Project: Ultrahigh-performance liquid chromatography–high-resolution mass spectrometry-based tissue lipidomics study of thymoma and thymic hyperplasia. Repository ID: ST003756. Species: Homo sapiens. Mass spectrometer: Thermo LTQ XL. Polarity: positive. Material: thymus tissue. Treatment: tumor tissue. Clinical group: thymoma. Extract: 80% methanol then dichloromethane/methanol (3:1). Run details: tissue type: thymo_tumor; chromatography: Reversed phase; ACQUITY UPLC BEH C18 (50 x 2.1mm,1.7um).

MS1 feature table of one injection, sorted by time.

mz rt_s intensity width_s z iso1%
768.434 581 8.9e3 13 - -
788.644 581 7.5e3 4 - -
797.573 581 6.6e3 17 - -
703.573 581 5.7e3 21 - -
660.553 582 2.1e4 15 1 53
273.493 582 1.2e4 8 - -
820.580 582 1.2e4 31 - -
786.727 582 9.1e3 8 - -
192.391 582 6.7e3 13 - -
578.488 582 6.4e3 11 - -
857.526 582 5.8e3 14 - -
658.538 583 2.6e4 13 1 36
787.535 583 9.1e3 7 - -
198.695 583 7.2e3 7 - -
628.510 583 6.7e3 7 1 60
856.587 583 6.5e3 13 - -
846.632 583 6.2e3 14 - -
728.601 584 3.4e4 13 1 43
769.581 584 2.6e4 15 - -
429.312 584 8.4e3 7 - -
170.680 584 6.9e3 9 - -
628.523 584 6.1e3 8 - -
750.600 585 3.3e4 14 1 48
585.590 585 2.3e4 15 - -
884.518 585 1.9e4 15 1 55
686.569 585 1.7e4 15 - -
192.141 585 1.4e4 16 - -
198.692 585 1.1e4 13 - -
972.492 585 9.4e3 19 1 61
795.589 585 6.9e3 8 - -
773.657 585 6.6e3 13 - -
212.149 585 6.0e3 48 - -
603.502 585 6.0e3 7 - -
592.566 585 5.8e3 19 - -
820.617 586 3.7e4 14 1 64
790.531 586 2.6e4 17 1 55
768.600 586 2.4e4 16 - -
627.506 586 1.3e4 13 - -
856.523 586 1.3e4 17 - -
768.654 586 9.4e3 16 - -
170.791 586 7.1e3 9 - -
768.590 587 4.8e4 9 1 45
768.525 587 4.1e4 9 - -
889.646 587 1.0e4 27 1 36
684.553 588 1.3e4 15 1 37
788.549 588 9.6e3 19 - -
429.301 588 7.4e3 13 - -
586.594 588 7.3e3 13 - -
744.526 588 6.6e3 14 - -
965.924 588 6.3e3 12 - -
618.191 588 5.6e3 16 - -
746.559 589 6.6e4 18 - -
768.460 589 9.7e3 15 - -
590.560 590 7.9e4 19 1 35
882.603 590 4.3e4 15 1 44
768.708 590 7.0e3 21 - -
768.494 591 6.9e3 9 - -
744.578 591 6.9e3 18 - -
688.584 592 1.3e4 18 - -
662.570 592 6.2e3 13 1 50
687.572 592 5.9e3 17 - -
784.582 593 6.5e4 13 1 39
888.643 593 1.9e4 26 - -
776.615 593 8.8e3 17 1 62
138.054 593 7.6e3 56 - -
530.321 593 7.2e3 15 1 39
826.628 594 6.7e3 18 - -
712.585 595 9.6e3 16 1 55
768.461 595 5.8e3 5 - -
172.133 596 6.6e3 13 - -
103.130 597 1.2e4 17 - -
113.107 598 4.4e4 48 - -
104.106 599 1.0e4 18 - -
100.111 601 1.4e4 18 - -
324.216 601 1.2e4 14 - -
640.621 601 5.9e3 12 1 29
118.085 602 8.7e4 6 - -
812.572 602 6.6e3 5 1 53
776.556 603 4.5e4 15 - -
771.571 606 3.3e4 18 1 19
794.603 606 2.3e4 17 - -
777.559 606 1.9e4 16 - -
552.533 606 1.6e4 15 - -
813.583 606 1.4e4 6 - -
686.172 606 7.5e3 6 - -
821.583 606 6.0e3 24 - -
196.802 607 1.2e4 7 - -
813.653 607 1.1e4 7 - -
273.493 607 9.0e3 20 - -
841.637 607 6.6e3 30 - -
764.541 608 6.8e3 33 1 35
813.695 609 1.1e4 16 - -
813.535 609 9.6e3 5 - -
605.519 609 8.6e3 16 1 48
684.262 609 8.4e3 15 - -
684.242 609 6.5e3 5 - -
684.174 610 1.7e4 14 - -
812.509 610 1.2e4 15 - -
812.498 610 9.2e3 15 1 59
790.526 610 8.7e3 21 - -
